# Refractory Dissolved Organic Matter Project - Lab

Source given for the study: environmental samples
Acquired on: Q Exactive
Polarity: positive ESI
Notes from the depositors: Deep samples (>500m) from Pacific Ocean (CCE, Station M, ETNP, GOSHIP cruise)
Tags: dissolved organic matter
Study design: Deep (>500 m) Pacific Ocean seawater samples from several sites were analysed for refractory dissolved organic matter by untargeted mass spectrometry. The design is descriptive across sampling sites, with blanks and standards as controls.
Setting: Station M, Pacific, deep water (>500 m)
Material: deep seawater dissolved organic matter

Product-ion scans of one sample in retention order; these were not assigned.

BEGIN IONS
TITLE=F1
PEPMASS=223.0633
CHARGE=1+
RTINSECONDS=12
135.117 84
153.053 122
163.075 125
177.054 130
177.090 240
178.088 76
205.049 81
205.086 129
207.031 101
223.062 999
END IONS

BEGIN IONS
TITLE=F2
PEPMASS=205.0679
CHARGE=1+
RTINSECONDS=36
135.080 641
145.100 840
149.096 470
159.116 828
163.074 724
177.066 555
177.090 788
177.101 436
187.075 999
188.106 671
END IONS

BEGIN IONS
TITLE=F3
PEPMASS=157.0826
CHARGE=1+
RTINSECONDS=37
125.022 276
129.069 574
130.065 245
142.077 999
END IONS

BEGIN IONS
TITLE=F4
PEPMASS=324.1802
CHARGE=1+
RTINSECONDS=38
192.139 5
278.100 6
305.151 5
306.101 8
306.136 11
306.178 9
307.131 9
324.183 999
END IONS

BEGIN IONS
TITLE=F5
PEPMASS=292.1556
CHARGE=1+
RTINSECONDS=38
246.111 7
264.124 5
274.105 15
274.141 13
275.139 8
292.156 999
END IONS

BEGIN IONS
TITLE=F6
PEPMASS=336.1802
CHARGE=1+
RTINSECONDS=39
272.130 6
290.100 11
290.138 10
291.133 12
308.112 9
318.102 20
318.139 29
318.174 13
319.127 16
336.183 999
END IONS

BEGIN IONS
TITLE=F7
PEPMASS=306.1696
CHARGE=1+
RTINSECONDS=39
246.110 6
260.089 8
261.123 5
278.099 9
288.089 7
288.123 18
288.161 13
288.196 6
289.118 6
306.171 999
END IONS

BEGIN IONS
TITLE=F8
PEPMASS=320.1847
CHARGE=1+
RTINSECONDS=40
220.133 5
260.092 5
274.109 9
275.104 5
292.120 7
302.106 18
302.142 18
302.176 8
303.098 10
320.186 999
END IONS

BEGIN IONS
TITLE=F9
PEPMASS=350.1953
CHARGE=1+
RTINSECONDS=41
286.105 20
290.102 12
304.082 16
304.118 36
318.135 12
332.077 20
332.115 38
332.155 30
333.106 13
350.195 999
END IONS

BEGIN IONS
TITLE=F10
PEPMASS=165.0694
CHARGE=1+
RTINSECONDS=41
119.085 10
123.080 12
137.059 11
137.096 12
141.065 5
147.044 6
147.080 13
165.069 999
END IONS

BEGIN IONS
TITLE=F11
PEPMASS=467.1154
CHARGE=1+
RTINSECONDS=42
101.106 76
147.081 55
279.139 56
359.117 56
404.140 76
405.114 56
431.146 129
449.110 140
449.161 212
467.111 999
END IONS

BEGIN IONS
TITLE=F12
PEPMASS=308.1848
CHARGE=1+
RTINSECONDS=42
95.006 8
178.901 11
234.112 8
244.098 8
248.094 15
262.108 25
290.102 33
290.141 30
290.177 19
308.187 999
END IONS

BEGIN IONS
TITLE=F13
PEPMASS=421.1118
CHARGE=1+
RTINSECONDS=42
331.125 62
347.123 90
357.101 110
375.066 44
375.111 129
385.095 60
389.133 60
403.102 193
403.154 144
421.111 999
END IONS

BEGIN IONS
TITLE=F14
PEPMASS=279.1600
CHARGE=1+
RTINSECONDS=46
149.023 999
189.967 223
191.104 462
194.831 219
219.059 375
219.100 672
233.115 349
234.110 265
247.132 271
261.113 554
END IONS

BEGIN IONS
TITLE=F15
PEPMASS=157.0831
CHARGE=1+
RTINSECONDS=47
81.983 21
97.028 52
97.076 25
106.068 20
129.069 39
133.005 30
139.038 35
139.074 36
142.077 88
157.083 999
END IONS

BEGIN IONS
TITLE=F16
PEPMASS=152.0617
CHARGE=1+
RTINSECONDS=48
79.994 7
107.959 13
110.059 26
124.074 15
129.019 6
134.059 9
152.061 999
END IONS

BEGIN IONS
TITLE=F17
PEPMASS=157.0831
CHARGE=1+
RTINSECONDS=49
97.027 65
111.079 32
126.954 41
129.068 67
139.038 40
139.074 37
142.076 74
143.033 25
144.965 27
157.083 999
END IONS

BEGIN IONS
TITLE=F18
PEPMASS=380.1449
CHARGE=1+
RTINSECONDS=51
274.110 263
317.112 304
318.100 217
319.128 221
320.124 228
335.088 476
335.125 487
345.108 244
363.080 408
363.121 999
END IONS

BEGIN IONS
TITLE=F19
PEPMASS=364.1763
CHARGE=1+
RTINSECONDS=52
301.116 346
303.100 272
319.094 433
319.127 455
320.118 302
329.114 271
333.108 436
347.087 760
347.117 999
347.158 332
END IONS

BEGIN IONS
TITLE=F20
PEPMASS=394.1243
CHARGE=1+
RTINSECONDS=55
331.089 461
331.125 452
335.085 439
335.123 325
349.100 769
359.086 442
359.123 427
363.118 376
377.092 956
377.137 999
END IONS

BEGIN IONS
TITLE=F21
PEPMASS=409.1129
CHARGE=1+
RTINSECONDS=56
345.103 162
349.138 88
363.115 270
363.153 82
364.103 101
373.104 188
391.111 416
391.150 134
392.098 138
409.114 999
END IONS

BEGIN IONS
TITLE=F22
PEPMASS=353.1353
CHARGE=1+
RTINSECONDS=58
291.134 39
293.110 35
307.091 96
307.126 63
308.075 37
308.112 40
317.109 55
335.085 102
335.122 239
353.133 999
END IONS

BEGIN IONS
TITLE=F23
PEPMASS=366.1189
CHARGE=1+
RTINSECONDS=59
303.091 220
307.088 251
321.104 527
321.141 168
323.121 159
331.088 263
335.122 175
349.101 999
349.138 560
350.085 156
END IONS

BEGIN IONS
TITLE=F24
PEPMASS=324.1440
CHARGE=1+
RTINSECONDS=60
209.116 240
235.107 204
237.109 538
265.117 287
279.099 546
279.132 405
307.092 772
307.128 999
307.166 190
308.111 291
END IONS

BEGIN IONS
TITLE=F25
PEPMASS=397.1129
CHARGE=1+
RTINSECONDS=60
305.110 294
333.106 472
337.102 345
351.120 617
351.158 188
361.101 513
365.135 216
371.324 167
379.111 999
379.152 355
END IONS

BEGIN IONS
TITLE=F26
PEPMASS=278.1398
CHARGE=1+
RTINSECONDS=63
149.022 999
194.232 163
219.101 206
233.094 188
234.112 265
251.067 192
251.104 303
261.086 408
261.122 502
262.108 231
END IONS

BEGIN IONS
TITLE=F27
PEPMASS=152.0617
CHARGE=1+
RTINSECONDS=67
110.059 17
124.075 15
124.111 11
129.020 11
152.061 999
END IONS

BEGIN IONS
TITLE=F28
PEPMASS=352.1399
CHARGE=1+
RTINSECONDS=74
263.101 164
290.102 148
292.080 139
307.091 209
307.127 272
308.112 204
317.109 220
335.085 386
335.122 999
336.110 191
END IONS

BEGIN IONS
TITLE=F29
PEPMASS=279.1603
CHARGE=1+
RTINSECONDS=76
149.023 999
191.070 338
201.092 301
219.100 359
233.095 301
234.112 273
251.104 382
261.087 427
261.126 930
262.108 353
END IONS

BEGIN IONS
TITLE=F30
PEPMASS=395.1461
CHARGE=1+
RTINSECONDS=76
245.078 92
331.084 197
335.121 123
349.097 206
349.136 191
359.086 141
359.124 150
377.092 329
377.136 322
395.142 999
END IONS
